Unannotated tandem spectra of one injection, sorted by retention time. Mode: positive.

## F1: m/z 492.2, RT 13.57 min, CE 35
# m/z|Relative intensity
474.6|2
473.8|11
473.2|2
456.9|29
456.1|10
438.7|19
420.9|3
208.8|100
190.8|7
148.8|2

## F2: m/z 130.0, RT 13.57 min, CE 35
# m/z|Relative intensity
129.7|100
128.0|1

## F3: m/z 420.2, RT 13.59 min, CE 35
# m/z|Relative intensity
419.9|10
402.6|2
401.5|4
257.8|100
239.8|22

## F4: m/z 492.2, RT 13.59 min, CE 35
# m/z|Relative intensity
491.9|5
474.1|9
473.2|2
456.7|32
456.1|7
438.7|16
420.7|4
208.7|100
206.7|3
190.8|6

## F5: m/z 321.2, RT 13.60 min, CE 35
# m/z|Relative intensity
320.8|100

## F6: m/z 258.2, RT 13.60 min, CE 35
# m/z|Relative intensity
240.9|1
239.8|100

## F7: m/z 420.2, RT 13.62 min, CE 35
# m/z|Relative intensity
419.9|9
402.6|1
401.5|5
257.7|100
239.8|23

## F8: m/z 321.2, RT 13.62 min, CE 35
# m/z|Relative intensity
320.9|100

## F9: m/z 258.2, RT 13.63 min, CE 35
# m/z|Relative intensity
239.9|100

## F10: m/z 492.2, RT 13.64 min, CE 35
# m/z|Relative intensity
474.0|11
456.9|28
456.1|14
438.7|17
420.8|3
208.7|100
206.8|6
190.8|6
148.8|2
144.8|1

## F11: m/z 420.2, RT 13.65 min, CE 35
# m/z|Relative intensity
419.8|7
401.7|5
257.7|100
239.8|23

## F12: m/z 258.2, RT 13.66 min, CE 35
# m/z|Relative intensity
239.8|100

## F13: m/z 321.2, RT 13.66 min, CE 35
# m/z|Relative intensity
320.9|100

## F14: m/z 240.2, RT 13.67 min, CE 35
# m/z|Relative intensity
239.8|100

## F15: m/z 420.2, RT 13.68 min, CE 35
# m/z|Relative intensity
419.9|6
401.7|6
257.7|100
239.8|22

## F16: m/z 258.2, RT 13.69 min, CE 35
# m/z|Relative intensity
239.8|100

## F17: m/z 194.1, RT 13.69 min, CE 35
# m/z|Relative intensity
193.7|100
176.1|1
165.8|1

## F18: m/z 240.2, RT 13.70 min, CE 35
# m/z|Relative intensity
239.8|100

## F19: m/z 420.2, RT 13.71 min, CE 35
# m/z|Relative intensity
401.7|5
257.7|100
239.8|23

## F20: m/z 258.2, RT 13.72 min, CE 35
# m/z|Relative intensity
239.8|100

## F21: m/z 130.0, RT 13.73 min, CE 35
# m/z|Relative intensity
129.6|100

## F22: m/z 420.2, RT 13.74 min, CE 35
# m/z|Relative intensity
401.7|6
257.7|100
239.8|20

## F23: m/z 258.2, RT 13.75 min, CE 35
# m/z|Relative intensity
258.5|2
239.8|100

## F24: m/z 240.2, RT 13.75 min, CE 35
# m/z|Relative intensity
239.8|100

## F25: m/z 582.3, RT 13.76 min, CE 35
# m/z|Relative intensity
582.3|1
563.6|1
419.6|100
257.8|54
239.9|9

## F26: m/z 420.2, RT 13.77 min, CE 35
# m/z|Relative intensity
419.9|5
401.6|5
384.6|1
257.7|100
239.8|22

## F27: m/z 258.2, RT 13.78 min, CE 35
# m/z|Relative intensity
239.8|100

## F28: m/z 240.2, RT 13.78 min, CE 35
# m/z|Relative intensity
239.8|100

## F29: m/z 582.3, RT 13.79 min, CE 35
# m/z|Relative intensity
563.6|1
419.7|100
257.8|59
239.8|10

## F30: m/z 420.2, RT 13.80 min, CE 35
# m/z|Relative intensity
401.6|5
257.7|100
239.8|22

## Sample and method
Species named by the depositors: Solanum lycopersicum
Instrument: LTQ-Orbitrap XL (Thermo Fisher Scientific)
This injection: organism: Solanum lycopersicum; dev stage: stage 1 fruit; ecotype: Micro-Tom; cultivar: Micro-Tom; tissue: fruit
Dataset: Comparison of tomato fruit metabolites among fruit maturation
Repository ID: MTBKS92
